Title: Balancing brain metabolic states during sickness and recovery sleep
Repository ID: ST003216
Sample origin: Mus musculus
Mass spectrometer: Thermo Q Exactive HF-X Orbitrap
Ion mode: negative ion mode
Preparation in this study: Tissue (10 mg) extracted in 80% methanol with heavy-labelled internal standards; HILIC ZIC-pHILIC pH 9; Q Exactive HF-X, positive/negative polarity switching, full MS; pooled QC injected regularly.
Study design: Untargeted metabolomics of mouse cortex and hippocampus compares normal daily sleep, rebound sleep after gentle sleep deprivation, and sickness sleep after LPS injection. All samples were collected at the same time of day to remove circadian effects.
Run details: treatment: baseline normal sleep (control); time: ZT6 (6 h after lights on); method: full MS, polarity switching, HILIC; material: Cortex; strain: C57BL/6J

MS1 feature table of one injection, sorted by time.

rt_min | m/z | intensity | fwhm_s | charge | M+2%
9.80 | 243.0273 | 6.8e5 | 9 | - | -
9.82 | 140.0117 | 4.7e6 | 3 | - | -
9.82 | 239.0343 | 1.6e6 | 9 | 1 | -
9.82 | 448.0040 | 7.3e5 | 7 | 1 | -
9.82 | 194.9057 | 7.0e5 | 10 | - | -
9.82 | 240.0183 | 4.3e5 | 7 | - | -
9.82 | 170.9970 | 4.2e5 | 29 | - | -
9.82 | 853.0527 | 3.6e5 | 6 | - | -
9.82 | 601.9865 | 3.5e5 | 8 | - | -
9.82 | 290.9676 | 2.9e5 | 8 | - | -
9.84 | 135.0298 | 4.2e6 | 23 | - | -
9.84 | 134.0471 | 2.3e6 | 9 | 1 | -
9.84 | 156.9460 | 1.6e6 | 5 | - | -
9.84 | 346.0556 | 1.5e6 | 9 | 1 | -
9.84 | 503.9995 | 1.2e6 | 8 | 1 | -
9.84 | 234.9234 | 6.2e5 | 23 | - | -
9.84 | 212.5074 | 5.0e5 | 9 | - | -
9.84 | 774.0700 | 4.3e5 | 7 | - | -
9.84 | 106.5066 | 3.6e5 | 9 | - | -
9.86 | 173.0162 | 1.1e6 | 8 | 2 | -
9.86 | 589.0234 | 3.9e5 | 6 | - | -
9.86 | 523.0036 | 3.0e5 | 8 | - | -
9.87 | 207.0145 | 9.8e5 | 25 | 1 | -
9.87 | 115.0399 | 9.2e5 | 46 | 1 | -
9.87 | 488.0588 | 8.1e5 | 6 | - | -
9.87 | 191.0197 | 3.5e5 | 31 | - | -
9.87 | 233.0778 | 3.1e5 | 10 | - | -
9.87 | 425.0175 | 2.9e5 | 7 | - | -
9.89 | 138.0195 | 3.9e6 | 22 | - | -
9.89 | 145.0141 | 2.2e6 | 8 | 1 | -
9.89 | 73.0294 | 2.1e6 | 6 | - | -
9.89 | 229.0117 | 2.0e6 | 18 | 1 | -
9.89 | 303.0127 | 1.0e6 | 6 | - | -
9.89 | 217.9890 | 9.3e5 | 6 | - | -
9.89 | 340.9974 | 5.5e5 | 6 | - | -
9.89 | 351.0995 | 4.6e5 | 6 | - | -
9.91 | 156.9460 | 2.3e6 | 8 | - | -
9.91 | 259.9705 | 7.5e5 | 6 | - | -
9.91 | 297.9552 | 6.8e5 | 5 | - | -
9.93 | 445.0166 | 7.7e5 | 6 | - | -
9.93 | 219.9780 | 6.8e5 | 9 | - | -
9.93 | 377.9216 | 3.5e5 | 4 | - | -
9.93 | 379.0075 | 3.2e5 | 6 | - | -
9.95 | 574.9620 | 2.9e5 | 4 | - | -
9.95 | 78.9646 | 2.9e5 | 3 | - | -
9.97 | 93.0345 | 4.2e6 | 9 | - | -
9.97 | 196.8947 | 1.8e6 | 51 | - | -
9.97 | 335.9655 | 9.0e5 | 8 | - | -
9.97 | 672.9394 | 4.8e5 | 6 | - | -
9.97 | 194.9398 | 4.8e5 | 10 | - | -
9.97 | 770.9164 | 3.6e5 | 6 | - | -
9.99 | 101.0606 | 4.6e6 | 4 | - | -
9.99 | 158.9252 | 2.5e6 | 4 | - | -
9.99 | 180.0593 | 2.2e6 | 4 | - | -
9.99 | 531.9194 | 8.6e5 | 9 | - | -
9.99 | 457.8882 | 7.8e5 | 10 | - | -
9.99 | 433.9422 | 6.2e5 | 10 | - | -
10.01 | 194.9420 | 7.8e5 | 8 | - | -
10.01 | 629.8968 | 3.9e5 | 9 | - | -
10.02 | 176.9312 | 4.3e5 | 11 | - | -
10.04 | 158.9252 | 3.1e6 | 7 | - | -
10.04 | 73.0294 | 1.9e6 | 4 | - | -
10.04 | 333.0592 | 1.1e6 | 10 | 1 | -
10.04 | 488.8772 | 1.1e6 | 9 | - | -
10.04 | 202.9322 | 4.8e5 | 10 | - | -
10.04 | 586.8544 | 4.8e5 | 7 | - | -
10.04 | 141.0192 | 4.8e5 | 9 | - | -
10.04 | 727.8736 | 3.1e5 | 8 | - | -
10.06 | 161.0454 | 3.2e6 | 7 | 1 | -
10.06 | 87.0087 | 1.5e6 | 8 | - | -
10.06 | 316.8687 | 1.2e6 | 12 | - | -
10.06 | 420.0213 | 1.1e6 | 9 | - | -
10.06 | 298.8583 | 4.9e5 | 11 | - | -
10.06 | 326.9886 | 4.6e5 | 13 | - | -
10.06 | 198.9178 | 3.4e5 | 28 | - | -
10.06 | 78.9537 | 2.9e5 | 11 | - | -
10.08 | 512.8227 | 4.6e6 | 11 | 1 | 4
10.08 | 143.1076 | 3.5e6 | 9 | - | -
10.08 | 219.1753 | 3.5e6 | 16 | - | -
10.08 | 277.0328 | 2.6e6 | 9 | 1 | -
10.08 | 96.9772 | 2.3e6 | 7 | - | -
10.08 | 610.8000 | 1.3e6 | 10 | - | -
10.08 | 398.8860 | 1.2e6 | 8 | - | -
10.08 | 125.0242 | 9.0e5 | 10 | - | -
10.08 | 99.0086 | 3.9e5 | 10 | - | -
10.08 | 113.0243 | 3.8e5 | 103 | - | -
10.08 | 182.9968 | 3.6e5 | 7 | - | -
10.08 | 496.8629 | 3.3e5 | 7 | - | -
10.10 | 156.9460 | 4.3e6 | 10 | - | -
10.10 | 89.0244 | 2.1e6 | 17 | - | -
10.10 | 370.9102 | 7.9e5 | 12 | - | -
10.10 | 397.8893 | 3.1e5 | 9 | - | -
10.12 | 101.0607 | 4.4e6 | 15 | - | -
10.12 | 285.0186 | 5.2e5 | 8 | - | -
10.12 | 266.9675 | 3.2e5 | 7 | - | -
10.12 | 231.0985 | 3.0e5 | 11 | - | -
10.14 | 334.8795 | 2.7e6 | 24 | 1 | -
10.14 | 73.0294 | 2.0e6 | 8 | - | -
10.14 | 216.9283 | 2.0e6 | 26 | - | -
10.14 | 272.9336 | 1.6e6 | 51 | - | -
10.14 | 314.9053 | 1.1e6 | 21 | - | -
10.14 | 412.8821 | 8.0e5 | 13 | - | -
10.14 | 436.8276 | 4.2e5 | 9 | - | -
10.14 | 454.9761 | 3.4e5 | 7 | - | -
10.16 | 356.9992 | 2.2e6 | 8 | 1 | -
10.16 | 394.8558 | 7.2e5 | 25 | - | -
10.16 | 478.9217 | 3.9e5 | 7 | - | -
10.16 | 434.9863 | 3.6e5 | 8 | - | -
10.17 | 143.1076 | 3.4e6 | 4 | - | -
10.17 | 238.9769 | 1.2e6 | 8 | - | -
10.17 | 71.0138 | 7.1e5 | 7 | - | -
10.17 | 237.9805 | 3.6e5 | 8 | - | -
10.19 | 89.0244 | 3.0e6 | 7 | - | -
10.19 | 275.0216 | 2.2e6 | 7 | 1 | -
10.19 | 274.0252 | 6.9e5 | 7 | - | -
10.21 | 129.0920 | 2.7e6 | 17 | - | -
10.21 | 230.9910 | 2.1e6 | 10 | 1 | -
10.21 | 73.0294 | 1.8e6 | 7 | - | -
10.21 | 560.1404 | 9.7e5 | 9 | 1 | -
10.21 | 231.1349 | 7.9e5 | 9 | - | -
10.21 | 72.9930 | 3.7e5 | 8 | - | -
10.21 | 308.9917 | 2.9e5 | 7 | - | -
10.21 | 252.9730 | 2.9e5 | 8 | - | -
10.23 | 133.0258 | 1.4e6 | 7 | - | -
10.23 | 133.0219 | 3.3e5 | 10 | - | -
10.25 | 133.0035 | 6.7e5 | 7 | 1 | -
10.27 | 221.0600 | 1.3e6 | 10 | 1 | -
10.27 | 266.0881 | 3.7e5 | 8 | - | -
10.29 | 101.0243 | 6.7e5 | 12 | - | -
10.29 | 133.0276 | 3.6e5 | 6 | - | -
10.31 | 189.0516 | 4.7e5 | 9 | - | -
10.32 | 93.0345 | 4.3e6 | 19 | - | -
10.32 | 219.1753 | 3.5e6 | 26 | - | -
10.32 | 236.9026 | 1.2e6 | 26 | - | -
10.32 | 308.0574 | 8.1e5 | 34 | - | -
10.32 | 168.9906 | 7.7e5 | 8 | - | -
10.32 | 166.0511 | 3.0e5 | 81 | - | -
10.34 | 135.0298 | 3.7e6 | 8 | - | -
10.34 | 254.9132 | 3.0e6 | 18 | - | -
10.34 | 289.0329 | 1.6e6 | 9 | 1 | -
10.34 | 207.0145 | 8.7e5 | 9 | - | -
10.34 | 394.8462 | 3.1e5 | 12 | - | -
10.36 | 535.0373 | 3.4e5 | 12 | - | -
10.36 | 392.8924 | 2.9e5 | 23 | - | -
10.38 | 319.0434 | 1.5e6 | 9 | 1 | -
10.38 | 314.8802 | 6.8e5 | 24 | - | -
10.38 | 205.0352 | 6.8e5 | 9 | 1 | -
10.40 | 363.0251 | 8.4e5 | 8 | 1 | -
10.40 | 170.9968 | 3.9e5 | 32 | - | -
10.40 | 103.9988 | 3.8e5 | 33 | - | -
10.42 | 152.9862 | 4.4e5 | 11 | - | -
10.44 | 89.0244 | 1.2e6 | 7 | - | -
10.44 | 282.0201 | 8.5e5 | 9 | 2 | -
10.46 | 143.1076 | 3.4e6 | 8 | - | -
10.46 | 265.1478 | 4.4e5 | 33 | 1 | -
10.46 | 289.1153 | 3.5e5 | 8 | - | -
10.48 | 121.0294 | 4.3e6 | 8 | - | -
10.48 | 241.0118 | 5.9e5 | 8 | - | -
10.49 | 217.9624 | 2.9e5 | 11 | - | -
10.53 | 505.9884 | 3.2e6 | 9 | 1 | 3
10.53 | 429.0875 | 2.1e6 | 9 | 1 | 9
10.53 | 425.0807 | 3.3e5 | 8 | - | -
10.55 | 460.0277 | 1.1e6 | 9 | - | -
10.55 | 725.1099 | 7.2e5 | 7 | 1 | -
10.55 | 384.0326 | 5.4e5 | 9 | - | -
10.55 | 482.0095 | 4.9e5 | 10 | - | -
10.55 | 363.0479 | 4.2e5 | 8 | - | -
10.55 | 440.0280 | 3.3e5 | 9 | - | -
10.57 | 138.0196 | 3.9e6 | 7 | - | -
10.57 | 180.5217 | 1.6e6 | 8 | 2 | -
10.57 | 538.0149 | 1.3e6 | 9 | 1 | -
10.57 | 536.0689 | 4.9e5 | 8 | - | -
10.61 | 216.9283 | 4.7e5 | 14 | - | -
10.63 | 143.1076 | 3.3e6 | 8 | - | -
10.63 | 174.9471 | 1.9e6 | 29 | - | -
10.63 | 194.9058 | 1.3e6 | 16 | - | -
10.63 | 96.9772 | 4.2e5 | 20 | - | -
10.63 | 252.9242 | 4.2e5 | 24 | - | -
10.63 | 234.9137 | 3.0e5 | 25 | - | -
10.65 | 73.0294 | 2.0e6 | 22 | - | -
10.65 | 241.0595 | 1.1e6 | 10 | 1 | -
10.65 | 274.8723 | 4.3e5 | 23 | - | -
10.66 | 115.0764 | 4.6e6 | 6 | - | -
10.66 | 116.9284 | 1.2e6 | 11 | - | -
10.68 | 275.0885 | 1.9e6 | 7 | 1 | -
10.68 | 356.9993 | 1.8e6 | 8 | 1 | -
10.68 | 336.9998 | 5.7e5 | 8 | - | -
10.68 | 416.9661 | 5.5e5 | 8 | - | -
10.70 | 519.0522 | 8.2e5 | 6 | 1 | -
10.70 | 358.9477 | 3.6e5 | 8 | - | -
10.70 | 378.9812 | 2.9e5 | 7 | - | -
10.72 | 101.0607 | 4.4e6 | 12 | - | -
10.72 | 138.0195 | 3.7e6 | 30 | - | -
10.72 | 165.0404 | 2.2e6 | 11 | - | -
10.72 | 209.0302 | 2.0e6 | 9 | 1 | -
10.72 | 314.8897 | 1.4e6 | 28 | - | -
10.72 | 184.9855 | 9.9e5 | 3 | - | -
10.72 | 202.9879 | 6.1e5 | 7 | - | -
10.72 | 294.9153 | 5.0e5 | 35 | - | -
10.72 | 313.0040 | 4.9e5 | 7 | - | -
10.74 | 401.0601 | 2.5e6 | 5 | - | -
10.74 | 234.9234 | 2.0e6 | 15 | - | -
10.74 | 434.9863 | 2.0e6 | 8 | 1 | -
10.74 | 563.1133 | 9.7e5 | 5 | - | -
10.74 | 134.0471 | 8.1e5 | 505 | - | -
10.74 | 401.0508 | 5.2e5 | 5 | - | -
10.74 | 252.9340 | 4.9e5 | 14 | - | -
10.74 | 96.0090 | 4.3e5 | 6 | - | -
10.76 | 143.1076 | 3.7e6 | 37 | - | -
10.76 | 726.7949 | 2.2e6 | 4 | - | -
10.76 | 392.8768 | 1.4e6 | 7 | - | -
10.76 | 374.8661 | 9.7e5 | 7 | - | -
10.76 | 358.9065 | 6.6e5 | 6 | - | -
10.78 | 151.0380 | 3.0e6 | 6 | 2 | -
10.78 | 156.9600 | 8.9e5 | 16 | - | -
10.78 | 448.8972 | 5.7e5 | 7 | - | -
10.78 | 135.9450 | 5.6e5 | 27 | - | -
10.78 | 272.9242 | 3.2e5 | 6 | - | -
10.81 | 360.9495 | 3.9e6 | 7 | - | -
10.81 | 184.9856 | 1.5e6 | 9 | - | -
10.81 | 93.0188 | 5.1e5 | 7 | - | -
10.81 | 246.9051 | 4.2e5 | 7 | - | -
10.83 | 106.9646 | 3.8e6 | 13 | - | -
10.83 | 548.8543 | 3.4e6 | 11 | 1 | -
10.83 | 790.8318 | 2.2e6 | 31 | - | -
10.83 | 156.9509 | 1.8e6 | 18 | - | -
10.83 | 156.9398 | 1.3e6 | 11 | - | -
10.83 | 107.9634 | 7.4e5 | 18 | - | -
10.83 | 394.8370 | 5.9e5 | 14 | - | -
10.83 | 93.0177 | 4.7e5 | 46 | - | -
10.85 | 87.7320 | 4.4e6 | 13 | - | -
10.85 | 115.0399 | 1.1e6 | 273 | - | -
10.85 | 724.8185 | 9.8e5 | 12 | - | -
10.85 | 131.7225 | 9.4e5 | 12 | - | -
10.85 | 131.7240 | 7.4e5 | 18 | - | -
10.85 | 76.9795 | 5.9e5 | 11 | - | -
10.87 | 878.8140 | 4.3e6 | 32 | 1 | -
10.87 | 173.9490 | 4.3e6 | 11 | 3 | -
10.87 | 87.4762 | 3.5e6 | 11 | - | -
10.87 | 185.9414 | 2.8e6 | 10 | - | -
10.87 | 966.7965 | 2.6e6 | 28 | - | -
10.87 | 216.9341 | 1.5e6 | 18 | - | -
10.87 | 196.9149 | 1.2e6 | 12 | - | -
10.87 | 201.4125 | 6.9e5 | 9 | - | -
10.87 | 205.9133 | 6.8e5 | 7 | - | -
10.87 | 407.8382 | 5.4e5 | 16 | - | -
10.87 | 406.8401 | 5.2e5 | 9 | - | -
10.87 | 403.8318 | 4.5e5 | 8 | - | -
10.89 | 205.9386 | 1.6e6 | 9 | - | -
10.89 | 175.6324 | 1.4e6 | 17 | - | -
10.89 | 215.9373 | 1.2e6 | 27 | - | -
10.89 | 350.9413 | 1.1e6 | 9 | - | -
10.89 | 107.4650 | 9.0e5 | 8 | - | -
10.89 | 94.9976 | 8.4e5 | 12 | - | -
10.89 | 238.9277 | 6.5e5 | 11 | - | -
10.89 | 879.3150 | 4.4e5 | 11 | 2 | -
10.89 | 157.5200 | 3.9e5 | 20 | - | -
10.91 | 350.9332 | 4.2e6 | 13 | - | -
10.91 | 174.9484 | 4.0e6 | 10 | - | -
10.91 | 174.9985 | 2.7e6 | 7 | - | -
10.91 | 138.9354 | 2.6e6 | 12 | - | -
10.91 | 80.9632 | 1.2e6 | 12 | - | -
10.91 | 156.9382 | 1.1e6 | 9 | - | -
10.91 | 151.0399 | 8.9e5 | 505 | - | -
10.91 | 156.9571 | 8.0e5 | 18 | - | -
10.91 | 286.8967 | 6.2e5 | 19 | - | -
10.91 | 76.9796 | 6.0e5 | 9 | - | -
10.93 | 174.9495 | 4.6e6 | 11 | - | -
10.93 | 86.9759 | 4.1e6 | 9 | - | -
10.93 | 86.9765 | 3.1e6 | 4 | - | -
10.93 | 350.9745 | 2.5e6 | 18 | - | -
10.93 | 94.9920 | 9.4e5 | 7 | - | -
10.94 | 174.9703 | 2.4e6 | 12 | - | -
10.94 | 174.9660 | 2.2e6 | 12 | - | -
10.94 | 550.8423 | 1.2e6 | 16 | - | -
10.94 | 350.9778 | 7.5e5 | 10 | - | -
10.94 | 305.0686 | 5.3e5 | 7 | - | -
10.96 | 156.9430 | 3.0e6 | 14 | - | -
10.96 | 372.9021 | 8.3e5 | 19 | - | -
10.98 | 249.8846 | 4.0e5 | 13 | - | -
11.02 | 96.9599 | 1.5e6 | 4 | - | -
11.02 | 570.8013 | 3.4e5 | 8 | - | -
11.04 | 386.8577 | 6.0e5 | 11 | - | -
11.04 | 207.1026 | 4.7e5 | 55 | - | -
11.06 | 115.0763 | 4.6e6 | 6 | - | -
11.06 | 85.0294 | 5.9e5 | 21 | - | -
11.06 | 879.8161 | 5.5e5 | 10 | - | -
11.06 | 93.0189 | 4.2e5 | 6 | - | -
11.06 | 103.9988 | 3.3e5 | 45 | - | -
11.07 | 101.0607 | 4.7e6 | 29 | - | -
11.07 | 88.9880 | 1.6e6 | 8 | - | -
11.07 | 165.0192 | 5.8e5 | 22 | - | -
11.09 | 173.0092 | 1.4e6 | 8 | - | -
11.09 | 350.9090 | 9.7e5 | 18 | - | -
11.09 | 129.0192 | 8.2e5 | 9 | - | -
11.09 | 967.2980 | 3.9e5 | 11 | - | -
11.09 | 174.9323 | 3.2e5 | 16 | - | -
11.11 | 129.0920 | 2.6e6 | 55 | - | -
11.11 | 273.9235 | 3.7e5 | 11 | - | -
11.13 | 138.9706 | 3.5e6 | 9 | - | -
11.13 | 703.8527 | 3.4e5 | 31 | - | -
11.13 | 314.9347 | 3.2e5 | 7 | - | -
11.15 | 116.9641 | 3.5e5 | 20 | - | -
11.17 | 80.9650 | 3.1e5 | 13 | - | -
11.19 | 219.1753 | 3.8e6 | 75 | - | -
11.19 | 101.0243 | 7.8e5 | 19 | - | -
11.19 | 234.9358 | 7.7e5 | 33 | - | -
11.19 | 216.9252 | 5.8e5 | 293 | - | -
11.19 | 68.2319 | 4.3e5 | 13 | - | -
11.19 | 166.0508 | 4.1e5 | 56 | - | -
11.19 | 196.9233 | 3.9e5 | 8 | - | -
11.20 | 194.9273 | 4.5e6 | 8 | - | -
11.20 | 448.8881 | 2.3e6 | 12 | - | -
11.20 | 98.9558 | 6.4e5 | 12 | - | -
11.20 | 174.9291 | 4.0e5 | 13 | - | -
11.20 | 76.9700 | 3.8e5 | 36 | - | -
11.20 | 254.9135 | 3.7e5 | 13 | - | -
11.20 | 174.9844 | 3.4e5 | 17 | - | -
11.20 | 68.2324 | 3.0e5 | 16 | - | -
11.20 | 145.0505 | 2.9e5 | 18 | - | -
11.22 | 93.0345 | 4.3e6 | 30 | - | -
11.22 | 96.9695 | 3.5e6 | 13 | - | -
11.22 | 879.3157 | 3.5e5 | 16 | - | -
11.22 | 791.3332 | 3.5e5 | 10 | 2 | -
11.22 | 967.7986 | 2.9e5 | 7 | - | -
11.22 | 91.0400 | 2.9e5 | 6 | - | -
11.24 | 121.0294 | 4.6e6 | 45 | - | -
11.24 | 84.0090 | 2.0e6 | 57 | - | -
11.24 | 152.0352 | 6.5e5 | 854 | - | -
11.24 | 169.0869 | 4.1e5 | 307 | - | -
11.24 | 450.9811 | 3.6e5 | 8 | - | -
11.26 | 275.0174 | 8.0e5 | 9 | - | -
11.28 | 244.9080 | 4.0e5 | 13 | - | -
11.30 | 191.0194 | 3.0e6 | 7 | - | -
11.32 | 138.0195 | 4.1e6 | 19 | - | -
11.32 | 442.0170 | 1.0e6 | 9 | - | -
11.33 | 101.0607 | 4.3e6 | 7 | - | -
11.35 | 352.8997 | 8.9e5 | 51 | - | -
11.37 | 174.9494 | 1.5e6 | 8 | - | -
11.39 | 192.0230 | 4.3e6 | 8 | - | -
11.41 | 174.9753 | 3.6e6 | 7 | - | -
11.41 | 156.9499 | 8.3e5 | 26 | - | -
11.41 | 86.9812 | 4.7e5 | 16 | - | -
11.41 | 173.0091 | 3.3e5 | 8 | - | -
11.41 | 156.0303 | 2.9e5 | 28 | - | -
11.43 | 101.0607 | 4.1e6 | 6 | - | -
11.43 | 111.0086 | 3.5e6 | 10 | 1 | -
11.43 | 174.9635 | 1.1e6 | 12 | - | -
11.43 | 87.0087 | 4.8e5 | 15 | - | -
11.43 | 147.0298 | 4.1e5 | 11 | - | -
11.45 | 96.9695 | 3.3e6 | 7 | - | -
11.45 | 174.9767 | 1.8e6 | 4 | - | -
11.45 | 86.9754 | 6.5e5 | 7 | - | -
11.46 | 121.0294 | 4.5e6 | 10 | - | -
11.46 | 143.1076 | 3.6e6 | 22 | - | -
11.46 | 366.9836 | 1.2e6 | 10 | - | -
11.46 | 528.8640 | 4.4e5 | 49 | - | -
11.46 | 191.0145 | 4.2e5 | 7 | - | -
11.48 | 214.9366 | 3.6e6 | 9 | - | -
11.50 | 75.0087 | 3.6e5 | 20 | - | -
11.54 | 138.0195 | 4.0e6 | 10 | - | -
11.54 | 73.0295 | 1.9e6 | 9 | - | -
11.54 | 196.9149 | 6.9e5 | 19 | - | -
11.54 | 174.9670 | 6.2e5 | 38 | - | -
11.56 | 87.0451 | 3.4e6 | 34 | - | -
11.56 | 168.9908 | 2.4e6 | 7 | - | -
11.56 | 514.9526 | 9.5e5 | 9 | - | -
11.56 | 305.8753 | 6.9e5 | 8 | 2 | -
11.56 | 217.8932 | 5.1e5 | 7 | - | -
11.56 | 326.8453 | 3.6e5 | 18 | - | -
11.56 | 306.8755 | 3.4e5 | 10 | - | -
11.58 | 93.0345 | 4.4e6 | 7 | - | -
11.58 | 307.8763 | 3.1e5 | 8 | - | -
11.60 | 121.0294 | 4.7e6 | 4 | - | -
11.60 | 96.9695 | 3.4e6 | 8 | - | -
11.60 | 205.0352 | 1.9e6 | 9 | - | -
11.60 | 234.9358 | 6.8e5 | 140 | - | -
11.60 | 612.7580 | 3.3e5 | 10 | - | -
11.61 | 314.8995 | 3.6e6 | 10 | - | -
11.61 | 174.9528 | 3.4e6 | 6 | - | -
11.61 | 254.9230 | 5.0e5 | 28 | - | -
11.63 | 156.9423 | 1.0e6 | 28 | - | -
11.65 | 101.0607 | 4.2e6 | 6 | - | -
11.65 | 129.0920 | 2.8e6 | 12 | - | -
11.65 | 89.0243 | 1.3e6 | 49 | - | -
11.67 | 121.0294 | 4.5e6 | 4 | - | -
11.67 | 174.9384 | 2.6e6 | 7 | - | -
11.69 | 174.9523 | 3.1e6 | 15 | - | -
11.69 | 174.9751 | 2.5e6 | 11 | - | -
11.69 | 117.0192 | 5.3e5 | 251 | - | -
11.71 | 350.9093 | 6.8e5 | 59 | - | -
11.71 | 86.9813 | 3.2e5 | 17 | - | -
11.73 | 230.5296 | 1.1e6 | 9 | - | -
11.73 | 174.9693 | 6.5e5 | 9 | - | -
11.73 | 99.0451 | 3.2e5 | 19 | - | -
11.74 | 176.9606 | 4.7e6 | 12 | - | -
11.74 | 101.0607 | 4.4e6 | 6 | - | -
11.74 | 143.1076 | 3.6e6 | 6 | - | -
11.74 | 462.0668 | 7.0e5 | 9 | - | -
11.74 | 113.0243 | 3.0e5 | 28 | - | -
